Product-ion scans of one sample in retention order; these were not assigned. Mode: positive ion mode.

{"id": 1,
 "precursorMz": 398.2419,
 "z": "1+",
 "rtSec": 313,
 "mz": [91.051, 109.100, 116.050, 215.980, 262.023, 324.715, 327.151, 342.084, 383.229, 384.213, 398.241],
 "intensity": [24, 20, 12, 19, 26, 11, 9, 15, 10, 20, 100]}

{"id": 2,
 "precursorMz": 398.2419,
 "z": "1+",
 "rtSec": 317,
 "mz": [81.068, 84.081, 91.056, 110.038, 111.042, 119.082, 147.119, 313.201, 326.203, 382.230, 383.211, 398.246],
 "intensity": [12, 4, 4, 7, 6, 17, 7, 16, 5, 6, 5, 100]}

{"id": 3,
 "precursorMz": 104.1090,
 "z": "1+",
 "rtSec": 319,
 "mz": [51.025, 58.065, 59.070, 77.037],
 "intensity": [9, 100, 18, 12]}

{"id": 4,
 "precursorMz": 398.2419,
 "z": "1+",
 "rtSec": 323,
 "mz": [81.068, 82.067, 133.093, 135.079, 144.078, 150.099, 313.172, 379.194, 398.241],
 "intensity": [6, 4, 7, 3, 18, 9, 4, 16, 100]}

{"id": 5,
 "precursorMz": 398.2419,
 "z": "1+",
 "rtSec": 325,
 "mz": [57.034, 67.015, 73.030, 90.973, 91.059, 161.130, 339.233, 357.197, 382.208],
 "intensity": [51, 38, 100, 36, 10, 15, 22, 23, 44]}

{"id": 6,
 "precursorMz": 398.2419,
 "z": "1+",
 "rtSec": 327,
 "mz": [91.059, 105.132, 145.099, 194.166, 398.237],
 "intensity": [18, 8, 36, 14, 100]}

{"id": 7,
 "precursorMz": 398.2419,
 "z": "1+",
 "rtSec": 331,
 "mz": [73.027, 73.062, 91.052, 105.071, 194.158, 337.102, 341.215, 398.238],
 "intensity": [3, 13, 15, 8, 14, 18, 9, 100]}

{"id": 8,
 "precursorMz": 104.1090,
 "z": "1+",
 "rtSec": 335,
 "mz": [51.022, 57.059, 58.065, 59.070, 74.919, 77.041, 88.933],
 "intensity": [9, 32, 100, 8, 27, 19, 9]}

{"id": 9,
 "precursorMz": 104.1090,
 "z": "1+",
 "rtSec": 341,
 "mz": [50.000, 51.021, 58.064, 65.040, 74.923, 77.037],
 "intensity": [6, 12, 100, 10, 23, 15]}

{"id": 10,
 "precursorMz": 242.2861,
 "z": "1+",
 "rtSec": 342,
 "mz": [57.069, 58.067, 71.084, 77.037, 172.113, 187.125],
 "intensity": [100, 21, 16, 48, 12, 5]}

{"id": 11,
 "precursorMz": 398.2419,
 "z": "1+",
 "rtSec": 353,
 "mz": [73.025, 91.057, 131.087, 181.100, 313.164, 398.239],
 "intensity": [15, 7, 19, 12, 2, 100]}

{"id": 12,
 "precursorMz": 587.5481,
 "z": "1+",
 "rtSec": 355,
 "mz": [64.977, 71.085, 220.171, 354.274, 557.308, 587.544],
 "intensity": [7, 6, 47, 16, 11, 100]}

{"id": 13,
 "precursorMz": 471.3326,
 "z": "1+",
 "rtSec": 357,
 "mz": [85.998, 197.141, 259.182, 349.154],
 "intensity": [13, 100, 29, 15]}

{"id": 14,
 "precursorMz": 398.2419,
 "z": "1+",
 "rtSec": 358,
 "mz": [67.013, 83.086, 91.056, 165.057, 371.184, 383.221, 396.090, 398.246],
 "intensity": [14, 4, 18, 15, 1, 9, 3, 100]}

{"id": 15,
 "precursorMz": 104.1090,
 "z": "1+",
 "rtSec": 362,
 "mz": [50.013, 51.021, 52.028, 53.037, 58.064, 59.065, 60.078, 63.019, 75.926],
 "intensity": [8, 20, 12, 10, 100, 11, 21, 18, 6]}

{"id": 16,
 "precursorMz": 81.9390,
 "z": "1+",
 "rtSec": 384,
 "mz": [55.935, 56.942, 56.964, 67.934],
 "intensity": [100, 21, 22, 8]}

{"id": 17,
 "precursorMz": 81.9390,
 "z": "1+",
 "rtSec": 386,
 "mz": [55.050, 55.934, 56.941, 68.952],
 "intensity": [14, 100, 22, 14]}

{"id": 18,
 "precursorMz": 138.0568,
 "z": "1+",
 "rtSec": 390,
 "mz": [51.022, 52.031, 53.037, 53.946, 55.933, 56.933, 60.986, 65.037, 66.034, 66.050, 67.052, 68.056, 78.032, 79.041, 81.936, 92.047, 93.055, 94.062],
 "intensity": [19, 22, 23, 9, 100, 17, 38, 49, 11, 16, 13, 9, 31, 10, 39, 11, 13, 38]}

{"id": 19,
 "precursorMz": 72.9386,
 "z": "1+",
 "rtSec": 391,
 "mz": [55.934, 72.936],
 "intensity": [100, 30]}

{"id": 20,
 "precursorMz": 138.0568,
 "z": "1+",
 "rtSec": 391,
 "mz": [51.023, 52.029, 53.038, 55.934, 60.986, 62.981, 65.039, 66.036, 67.041, 67.053, 78.033, 78.995, 80.049, 81.935, 82.064, 92.048, 93.057, 94.063],
 "intensity": [38, 27, 20, 100, 65, 31, 30, 15, 10, 22, 49, 11, 9, 83, 13, 39, 16, 25]}

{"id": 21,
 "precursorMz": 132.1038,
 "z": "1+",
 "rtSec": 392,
 "mz": [55.935, 56.942, 58.065, 59.074, 62.019, 72.939],
 "intensity": [10, 11, 100, 5, 4, 6]}

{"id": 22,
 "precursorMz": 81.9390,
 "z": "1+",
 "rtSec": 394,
 "mz": [53.939, 55.934, 56.047, 56.943],
 "intensity": [15, 100, 11, 9]}

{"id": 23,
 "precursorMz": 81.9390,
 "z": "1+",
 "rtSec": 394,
 "mz": [53.937, 55.019, 55.934, 56.941, 69.937],
 "intensity": [5, 10, 100, 19, 7]}

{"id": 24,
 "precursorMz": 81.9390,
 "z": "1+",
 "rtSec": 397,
 "mz": [50.015, 53.939, 55.934, 56.942, 56.963],
 "intensity": [4, 7, 100, 12, 14]}

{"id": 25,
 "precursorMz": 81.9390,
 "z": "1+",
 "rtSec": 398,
 "mz": [53.939, 54.945, 55.934, 56.943, 56.967, 67.933],
 "intensity": [4, 4, 100, 12, 4, 11]}

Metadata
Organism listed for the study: Marine sponges, algae and tunicates
Preparation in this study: Ethanol extracts partitioned with n-BuOH, analysed by UPLC-QTOF-MS/MS (Agilent 6545); pure compounds run as authentic standards.
Study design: The study prioritised one sponge extract containing a new alkaloid family.
Method: UPLC-QTOF MS/MS, Agilent 6545
Extract: n-BuOH partition of EtOH extract
Material: marine sponge n-BuOH extract
Study: Marine Specimens Lab
Repository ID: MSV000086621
